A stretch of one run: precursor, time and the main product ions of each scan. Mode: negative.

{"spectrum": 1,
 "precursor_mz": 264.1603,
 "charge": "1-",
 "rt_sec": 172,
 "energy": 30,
 "ms2": [[56.9124, 5.7], [58.0614, 6.6], [193.8183, 6.9], [264.1602, 100.0]]}

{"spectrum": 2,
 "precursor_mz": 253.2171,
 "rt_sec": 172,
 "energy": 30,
 "ms2": [[209.1551, 36.5], [253.2180, 100.0]]}

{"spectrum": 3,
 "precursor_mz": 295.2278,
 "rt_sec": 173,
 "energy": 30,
 "ms2": [[141.7802, 15.6], [295.2277, 100.0]]}

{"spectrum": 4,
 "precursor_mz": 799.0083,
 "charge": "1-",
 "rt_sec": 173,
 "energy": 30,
 "ms2": [[91.8780, 100.0], [148.7735, 90.3], [430.8050, 94.0], [448.0966, 92.4]]}

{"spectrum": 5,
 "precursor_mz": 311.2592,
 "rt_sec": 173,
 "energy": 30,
 "ms2": [[167.8242, 11.8], [311.2602, 100.0]]}

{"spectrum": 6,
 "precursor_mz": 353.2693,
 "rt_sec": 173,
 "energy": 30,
 "ms2": [[50.8829, 38.0], [53.8606, 37.9], [56.4723, 36.6], [84.4992, 36.1], [135.1915, 32.3], [347.0170, 34.9], [353.2671, 100.0]]}

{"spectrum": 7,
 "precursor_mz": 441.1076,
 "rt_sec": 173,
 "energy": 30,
 "ms2": [[59.0140, 16.8], [100.1072, 8.6], [120.0183, 8.9], [340.2358, 10.7], [357.0119, 13.6], [396.3019, 68.3], [397.3034, 36.0], [425.0774, 100.0]]}

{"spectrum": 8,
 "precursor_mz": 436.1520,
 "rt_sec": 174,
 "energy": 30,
 "ms2": [[59.0138, 53.4], [60.0173, 2.8], [61.9880, 3.3], [420.1245, 7.5], [436.1526, 100.0]]}

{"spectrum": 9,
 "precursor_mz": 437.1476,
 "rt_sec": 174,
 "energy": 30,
 "ms2": [[59.0139, 23.3], [132.8353, 5.1], [334.8938, 4.4], [437.1514, 100.0]]}

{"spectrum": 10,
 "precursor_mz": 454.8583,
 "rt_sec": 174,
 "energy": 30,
 "ms2": [[59.0138, 40.8], [61.9881, 7.3], [78.9187, 100.0], [142.9012, 7.4], [437.1420, 7.6]]}

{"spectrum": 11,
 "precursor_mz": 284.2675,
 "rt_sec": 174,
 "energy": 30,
 "ms2": [[59.0139, 19.5], [267.1986, 9.2], [284.2677, 100.0]]}

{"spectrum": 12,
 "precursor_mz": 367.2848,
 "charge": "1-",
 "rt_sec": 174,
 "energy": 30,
 "ms2": [[59.0138, 37.6], [147.1624, 29.5], [327.7018, 31.2], [353.6876, 32.5], [367.2845, 100.0]]}

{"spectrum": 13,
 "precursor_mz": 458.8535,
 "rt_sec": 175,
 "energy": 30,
 "ms2": [[59.0138, 58.4], [78.9187, 63.1], [80.9166, 100.0], [97.0658, 4.1], [225.0075, 3.6], [226.0088, 3.7], [250.0461, 3.4], [255.2345, 6.5], [359.0027, 3.4]]}

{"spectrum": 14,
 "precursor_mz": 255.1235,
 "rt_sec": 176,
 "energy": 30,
 "ms2": [[69.0536, 100.0]]}

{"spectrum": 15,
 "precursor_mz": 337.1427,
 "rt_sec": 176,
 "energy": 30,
 "ms2": [[57.0146, 78.1], [57.6553, 100.0], [58.2534, 97.9], [69.3548, 87.8], [71.9291, 94.9], [103.6487, 96.9], [163.2348, 94.0]]}

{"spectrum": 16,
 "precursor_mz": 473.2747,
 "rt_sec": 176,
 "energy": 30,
 "ms2": [[59.0140, 23.6], [94.0942, 4.6], [127.0770, 8.1], [127.0894, 5.5], [171.1038, 10.5], [184.1091, 4.7], [267.3240, 4.8], [473.2811, 100.0]]}

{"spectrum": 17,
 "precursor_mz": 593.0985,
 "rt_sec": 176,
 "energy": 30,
 "ms2": [[167.8824, 42.8], [228.9022, 54.0], [293.2492, 100.0], [327.9714, 47.9], [487.1576, 52.4]]}

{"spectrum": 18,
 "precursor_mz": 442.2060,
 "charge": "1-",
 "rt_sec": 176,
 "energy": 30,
 "ms2": [[121.0298, 19.4], [201.2007, 6.1], [239.1861, 5.7], [336.0183, 7.3], [426.0754, 8.2], [439.9548, 5.9], [442.2062, 100.0]]}

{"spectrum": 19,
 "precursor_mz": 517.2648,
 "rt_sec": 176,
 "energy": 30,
 "ms2": [[59.0138, 94.4], [61.9884, 100.0], [63.0560, 46.9], [99.0728, 47.7], [113.0604, 63.4]]}

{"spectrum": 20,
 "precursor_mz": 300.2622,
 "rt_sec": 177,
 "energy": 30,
 "ms2": [[59.0138, 13.1], [187.9781, 5.5], [217.0720, 100.0], [285.1351, 69.4], [300.2631, 87.7]]}

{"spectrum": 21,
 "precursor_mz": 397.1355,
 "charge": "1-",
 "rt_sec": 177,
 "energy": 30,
 "ms2": [[78.9184, 16.8], [80.9174, 12.2], [225.0078, 100.0], [229.7629, 10.6], [249.7220, 9.2], [270.3186, 10.8]]}

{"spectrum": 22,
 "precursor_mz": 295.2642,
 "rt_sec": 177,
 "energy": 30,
 "ms2": [[59.0139, 17.2], [144.1843, 19.2], [295.2661, 100.0]]}

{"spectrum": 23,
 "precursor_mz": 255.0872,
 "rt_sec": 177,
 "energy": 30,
 "ms2": [[61.0622, 100.0]]}

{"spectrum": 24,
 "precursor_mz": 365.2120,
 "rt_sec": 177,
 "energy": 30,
 "ms2": [[71.9098, 6.3], [87.0086, 7.1], [150.9892, 6.9], [176.1196, 6.6], [176.9763, 6.6], [287.2578, 7.5], [365.2118, 100.0]]}

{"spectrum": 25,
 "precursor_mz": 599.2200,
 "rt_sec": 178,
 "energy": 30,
 "ms2": [[87.0090, 32.6], [132.9423, 23.7], [151.0107, 28.4], [297.2440, 100.0]]}

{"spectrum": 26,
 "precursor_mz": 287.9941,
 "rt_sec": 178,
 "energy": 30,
 "ms2": [[59.0138, 100.0], [203.9732, 9.9], [227.9744, 18.7], [253.1839, 6.1]]}

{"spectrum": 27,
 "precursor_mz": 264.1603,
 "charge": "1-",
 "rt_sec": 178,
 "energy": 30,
 "ms2": [[56.3754, 6.6], [69.0381, 6.5], [88.1550, 5.3], [93.4464, 5.5], [98.7659, 6.0], [211.9764, 5.0], [264.1605, 100.0]]}

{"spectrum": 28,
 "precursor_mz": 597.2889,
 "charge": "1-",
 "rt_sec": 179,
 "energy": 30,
 "ms2": [[66.8352, 72.7], [96.1004, 100.0], [101.2458, 72.9], [130.1499, 75.3]]}

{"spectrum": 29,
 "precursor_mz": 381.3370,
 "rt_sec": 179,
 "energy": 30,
 "ms2": [[59.0138, 100.0], [60.0172, 7.1], [79.0737, 4.4], [217.0040, 10.3], [381.3399, 50.2]]}

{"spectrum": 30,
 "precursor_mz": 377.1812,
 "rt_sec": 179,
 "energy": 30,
 "ms2": [[59.0139, 100.0], [92.0114, 44.5], [113.0612, 47.8], [369.3766, 44.1]]}

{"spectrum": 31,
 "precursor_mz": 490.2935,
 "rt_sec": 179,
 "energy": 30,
 "ms2": [[59.0138, 8.7], [69.0218, 6.5], [119.0594, 6.0], [150.1499, 6.7], [293.2483, 100.0], [294.2534, 12.2]]}

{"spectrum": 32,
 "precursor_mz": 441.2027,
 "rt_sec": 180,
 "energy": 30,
 "ms2": [[59.0137, 2.3], [396.2993, 3.5], [397.3019, 2.7], [441.2043, 100.0]]}

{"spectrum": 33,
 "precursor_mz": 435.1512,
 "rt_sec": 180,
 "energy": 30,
 "ms2": [[59.0138, 100.0], [435.1523, 19.8]]}

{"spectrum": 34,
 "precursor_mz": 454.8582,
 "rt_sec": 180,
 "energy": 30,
 "ms2": [[59.0139, 35.8], [61.9884, 7.1], [69.9151, 3.5], [78.9187, 100.0], [234.0910, 3.6]]}

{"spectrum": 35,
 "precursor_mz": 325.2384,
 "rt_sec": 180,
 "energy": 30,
 "ms2": [[67.0075, 40.9], [121.8522, 46.9], [211.9362, 46.7], [299.9818, 38.4], [325.2374, 100.0]]}

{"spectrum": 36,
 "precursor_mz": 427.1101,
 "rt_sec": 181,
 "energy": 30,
 "ms2": [[59.0139, 100.0], [106.9886, 12.0], [151.8625, 13.2], [367.0908, 70.6]]}

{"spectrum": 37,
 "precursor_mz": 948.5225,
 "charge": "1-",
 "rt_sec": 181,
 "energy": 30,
 "ms2": [[267.2354, 36.0], [301.2179, 100.0], [762.2568, 36.1], [869.8225, 33.3]]}

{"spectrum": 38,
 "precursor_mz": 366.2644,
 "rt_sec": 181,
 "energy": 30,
 "ms2": [[51.6924, 100.0], [72.7515, 97.8], [75.2124, 93.0], [93.3329, 92.7], [93.3406, 87.6], [128.7652, 94.6], [146.3173, 96.1], [180.5822, 96.1], [209.3983, 96.9]]}

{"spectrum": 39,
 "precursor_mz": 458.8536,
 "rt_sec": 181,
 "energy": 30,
 "ms2": [[59.0138, 56.1], [61.9883, 3.5], [78.9188, 63.6], [80.9168, 100.0], [87.0087, 2.4], [113.0609, 2.2], [284.9746, 3.0], [285.9745, 4.6], [286.9722, 4.1]]}

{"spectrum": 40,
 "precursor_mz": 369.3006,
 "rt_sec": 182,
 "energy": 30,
 "ms2": [[59.0138, 28.2], [87.0088, 15.2], [204.2047, 11.0], [337.7340, 13.6], [351.2940, 17.5], [369.3045, 100.0]]}

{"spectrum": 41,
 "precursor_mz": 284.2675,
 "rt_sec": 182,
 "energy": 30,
 "ms2": [[59.0137, 18.9], [201.8237, 9.8], [202.0233, 9.8], [284.2673, 100.0]]}

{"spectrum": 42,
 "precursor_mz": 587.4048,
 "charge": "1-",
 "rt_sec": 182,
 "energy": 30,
 "ms2": [[101.0569, 7.8], [102.0615, 7.1], [186.1230, 6.7], [202.2552, 7.7], [221.1329, 7.1], [288.2927, 100.0], [513.3650, 9.8]]}

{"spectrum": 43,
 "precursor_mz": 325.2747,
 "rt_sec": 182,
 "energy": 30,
 "ms2": [[56.9145, 12.6], [176.8626, 12.6], [236.1458, 12.5], [281.2157, 19.3], [325.2772, 100.0]]}

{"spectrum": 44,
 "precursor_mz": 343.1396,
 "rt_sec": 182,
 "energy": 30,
 "ms2": [[59.0139, 100.0], [87.0087, 35.4], [99.0452, 28.5], [144.1056, 31.4], [215.2103, 25.0], [293.7607, 28.3], [314.0760, 27.1]]}

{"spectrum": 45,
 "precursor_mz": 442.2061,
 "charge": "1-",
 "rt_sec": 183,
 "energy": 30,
 "ms2": [[59.0141, 6.8], [65.0578, 5.0], [384.6646, 5.8], [442.2065, 100.0]]}

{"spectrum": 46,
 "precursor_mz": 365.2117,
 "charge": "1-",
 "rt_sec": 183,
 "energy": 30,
 "ms2": [[100.8667, 4.3], [107.9175, 4.2], [150.9889, 14.5], [358.9318, 3.6], [365.2122, 100.0]]}

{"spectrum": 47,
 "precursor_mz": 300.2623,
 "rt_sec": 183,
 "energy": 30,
 "ms2": [[59.0139, 42.1], [104.1443, 15.2], [130.9625, 15.3], [300.2622, 100.0]]}

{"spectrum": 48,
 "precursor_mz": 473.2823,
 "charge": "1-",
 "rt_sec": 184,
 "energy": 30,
 "ms2": [[59.0137, 5.4], [218.9586, 1.3], [222.1934, 1.2], [407.0506, 1.2], [473.2827, 100.0]]}

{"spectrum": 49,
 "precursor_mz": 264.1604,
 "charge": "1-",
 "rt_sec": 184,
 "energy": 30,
 "ms2": [[57.3337, 7.8], [58.7719, 7.0], [85.2897, 6.6], [130.5771, 6.2], [144.2345, 7.1], [264.1604, 100.0]]}

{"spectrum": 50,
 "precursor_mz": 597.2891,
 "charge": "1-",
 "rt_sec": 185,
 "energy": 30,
 "ms2": [[118.7110, 80.4], [348.4550, 88.0], [378.4906, 100.0], [381.3060, 80.9], [440.7099, 86.4]]}

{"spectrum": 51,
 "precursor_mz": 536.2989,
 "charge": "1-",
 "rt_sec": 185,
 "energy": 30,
 "ms2": [[146.9457, 8.2], [152.9955, 11.5], [156.0428, 8.4], [281.2490, 100.0], [536.2980, 21.4]]}

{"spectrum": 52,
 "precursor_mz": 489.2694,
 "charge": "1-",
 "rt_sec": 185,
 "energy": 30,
 "ms2": [[59.0139, 100.0], [231.9977, 23.7], [283.1114, 96.6], [357.4305, 30.1]]}

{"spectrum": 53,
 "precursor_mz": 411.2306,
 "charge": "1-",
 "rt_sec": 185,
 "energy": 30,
 "ms2": [[59.0138, 100.0], [143.8704, 18.6], [268.0050, 23.4], [273.9843, 20.0], [375.0949, 21.1]]}

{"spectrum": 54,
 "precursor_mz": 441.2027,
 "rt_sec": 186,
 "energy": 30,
 "ms2": [[59.0134, 2.3], [220.1383, 1.7], [222.9282, 1.6], [294.1534, 1.5], [394.0861, 1.9], [396.3011, 4.3], [397.3022, 3.9], [441.2042, 100.0]]}

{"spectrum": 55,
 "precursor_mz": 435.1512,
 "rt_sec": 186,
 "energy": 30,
 "ms2": [[59.0138, 100.0], [435.1516, 28.1]]}

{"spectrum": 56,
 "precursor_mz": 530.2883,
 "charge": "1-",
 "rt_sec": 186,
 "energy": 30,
 "ms2": [[59.0141, 7.7], [61.9885, 12.8], [99.9426, 10.5], [140.0128, 11.2], [150.0342, 7.3], [151.9097, 7.4], [165.0797, 9.8], [305.2483, 100.0]]}

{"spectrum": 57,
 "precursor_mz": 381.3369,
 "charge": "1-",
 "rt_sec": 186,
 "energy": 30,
 "ms2": [[64.9616, 8.3], [78.9594, 8.2], [91.0220, 13.1], [140.0874, 12.0], [159.0856, 17.8], [181.9929, 8.8], [217.0040, 18.0], [381.3405, 100.0]]}

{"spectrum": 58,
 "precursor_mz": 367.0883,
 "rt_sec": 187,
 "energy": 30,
 "ms2": [[102.0682, 12.4], [108.1216, 11.3], [124.8406, 13.5], [279.2143, 11.6], [367.0900, 100.0]]}

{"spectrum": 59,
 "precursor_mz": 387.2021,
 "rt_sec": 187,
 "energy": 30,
 "ms2": [[59.0139, 100.0], [87.0089, 31.5], [282.1164, 25.6], [362.1378, 23.4], [387.2057, 57.4]]}

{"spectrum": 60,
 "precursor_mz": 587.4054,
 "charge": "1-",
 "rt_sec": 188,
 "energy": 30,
 "ms2": [[67.3002, 16.1], [83.4424, 12.1], [104.5904, 12.5], [119.8546, 15.4], [159.5477, 12.5], [288.2920, 100.0], [513.3687, 18.4]]}

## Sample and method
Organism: Caenorhabditis elegans
MS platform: Thermo Orbitrap ID-X Tribrid
This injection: medium: NGM plates with OP50, 51 mM NaCl; genotype: wild type; material: whole worms (day 1 adults); time: day 1 adult; method: negative mode lipidomics, C18; chromatography: Reversed phase; Thermo Accucore Vanquish C18+ UHPLC (100 x 2.1mm, 1.5um)
Study: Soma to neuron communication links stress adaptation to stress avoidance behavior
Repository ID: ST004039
